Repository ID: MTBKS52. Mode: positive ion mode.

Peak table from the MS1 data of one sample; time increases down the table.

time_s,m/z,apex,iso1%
83,246.979,2.7e1,-
84,434.979,2.4e1,-
84,399.935,1.6e1,-
84,145.009,1.4e1,-
85,175.022,4.4e1,-
85,431.955,3.9e1,-
85,435.947,3.2e1,-
85,401.955,2.9e1,-
85,123.056,2.2e1,-
85,134.042,1.4e1,-
86,104.052,5.7e1,-
86,432.971,2.9e1,-
86,191.015,2.4e1,-
86,432.962,3.8e1,-
86,244.982,1.5e1,-
87,348.067,2.7e1,-
88,329.931,1.7e1,-
88,463.982,4.3e1,-
88,457.974,1.3e1,-
88,212.944,1.2e1,-
89,256.126,1.5e1,-
89,405.980,7.1e1,-
89,464.974,3.8e1,-
89,664.108,3.7e1,-
89,601.054,2.2e1,-
89,470.971,1.1e1,-
89,458.972,1.1e1,-
90,227.014,6.9e1,-
90,123.005,4.3e1,-
90,187.021,3.5e1,-
90,175.023,2.1e1,-
90,123.053,2.0e1,-
90,147.078,1.5e1,-
90,459.959,1.1e1,-
90,237.984,1.1e1,-
90,322.082,4.1e1,48
90,244.985,3.6e1,-
91,450.981,5.5e1,48
91,189.121,4.7e1,-
91,394.978,3.6e1,-
91,440.981,4.8e1,-
91,157.012,4.4e1,-
91,187.107,2.8e1,-
92,111.006,4.6e1,-
92,483.001,4.1e1,-
92,527.017,1.2e1,-
92,201.037,6.0e1,-
92,482.003,3.5e1,-
92,113.961,2.5e1,-
92,293.569,1.8e1,-
92,643.157,1.6e1,-
92,183.029,1.1e1,-
92,150.061,1.1e1,-
93,275.015,4.3e1,-
93,229.156,4.2e1,-
93,201.952,2.1e1,-
93,415.092,2.0e1,-
93,173.041,1.8e1,-
93,322.576,1.1e1,-
93,544.127,6.9e1,-
93,568.119,3.9e1,-
93,175.109,2.8e1,-
93,109.029,1.6e1,-
94,127.037,3.4e1,-
94,277.032,2.1e1,-
95,348.067,4.1e1,-
95,275.996,1.2e1,-
96,158.959,3.5e1,-
98,256.128,2.5e1,-
98,275.985,2.0e1,-
98,148.058,1.4e1,-
98,131.053,1.2e1,-
99,228.967,4.6e1,-
99,120.061,1.6e1,-
100,130.968,2.1e1,-
101,115.040,1.1e1,-
102,145.929,1.1e1,-
102,143.035,1.9e1,-
102,104.107,1.3e1,-
103,143.954,1.7e1,-
104,127.038,3.1e1,-
104,112.964,1.2e1,-
105,143.030,1.4e1,-
105,113.965,2.2e1,-
105,117.933,1.3e1,-
106,141.958,5.7e1,-
107,129.019,1.1e1,-
108,128.949,3.1e1,-
108,172.058,2.9e1,-
109,337.090,2.5e1,-
109,556.132,2.3e1,-
109,794.054,1.7e1,-
109,212.052,1.2e1,-
109,314.072,1.1e1,-
109,190.072,6.1e1,-
109,313.563,3.3e1,-
109,106.051,1.2e1,-
110,245.070,6.3e1,-
110,290.562,2.0e1,-
110,338.090,1.6e1,-
110,115.035,1.1e1,-
111,343.988,3.5e1,-
112,275.565,1.9e1,-
113,355.071,6.1e1,-
113,188.999,1.2e1,-
113,130.049,5.2e1,-
113,189.951,4.3e1,-
113,290.974,3.6e1,-
113,148.052,1.8e1,-
114,152.057,5.4e1,-
114,245.061,2.2e1,-
114,221.092,6.4e1,-
114,159.030,2.1e1,-
115,275.016,2.9e1,-
115,247.126,3.8e1,-
116,142.049,3.0e1,-
118,474.211,1.1e1,-
118,133.103,5.2e1,-
119,260.159,4.0e1,-
119,121.064,4.6e1,-
119,229.150,2.6e1,-
120,916.309,3.4e1,-
121,260.202,1.4e1,-
122,116.071,2.6e1,-
122,780.300,2.5e1,-
123,284.097,6.8e1,18
125,136.064,1.9e1,-
125,130.050,1.3e1,-
127,201.124,1.4e1,-
129,111.021,1.6e1,-
129,123.040,1.4e1,-
129,333.171,1.0e1,-
131,114.967,1.5e1,-
131,145.923,1.0e1,-
131,338.072,1.3e1,-
132,203.076,5.7e1,-
132,568.129,6.9e1,-
134,113.962,5.1e1,-
134,130.967,4.9e1,-
134,137.062,1.1e1,-
135,415.096,1.2e1,-
136,203.139,6.6e1,-
136,151.094,3.3e1,-
138,111.016,1.5e1,-
138,132.097,1.5e1,-
139,157.999,1.0e1,-
140,388.221,2.1e1,-
140,143.961,1.5e1,-
141,186.953,2.6e1,-
142,141.956,4.9e1,-
142,203.054,2.9e1,-
143,243.044,3.0e1,-
145,215.134,1.9e1,-
146,128.950,4.8e1,-
146,103.073,1.2e1,-
146,121.086,2.9e1,-
146,143.070,1.6e1,-
146,100.508,1.2e1,-
147,157.999,1.7e1,-
148,141.958,4.1e1,-
148,138.054,3.1e1,-
149,186.955,2.9e1,-
151,112.953,1.1e1,-
151,219.964,5.4e1,-
151,111.021,1.8e1,-
152,189.959,3.1e1,-
153,149.058,5.5e1,-
153,103.052,4.6e1,-
153,107.049,2.5e1,-
157,745.350,2.1e1,-
157,141.958,4.5e1,-
157,295.135,1.5e1,-
159,130.964,4.1e1,-
159,155.034,3.9e1,-
160,217.101,2.9e1,-
160,132.101,1.6e1,-
161,282.149,1.5e1,-
161,111.015,1.5e1,-
163,202.106,2.7e1,-
163,141.956,3.5e1,-
163,112.953,1.3e1,-
164,132.101,1.4e1,-
165,186.956,3.0e1,-
165,156.963,1.2e1,-
165,130.966,4.7e1,-
167,115.962,1.1e1,-
168,128.950,4.8e1,-
168,111.020,1.9e1,-
168,145.931,1.7e1,-
168,159.962,1.1e1,-
170,138.051,1.3e1,-
171,259.036,4.7e1,-
173,157.077,1.0e1,-
173,130.964,4.5e1,-
173,111.970,1.7e1,-
174,141.958,4.4e1,-
175,112.959,1.1e1,-
176,130.967,4.7e1,-
176,475.161,1.1e1,-
176,335.110,4.2e1,-
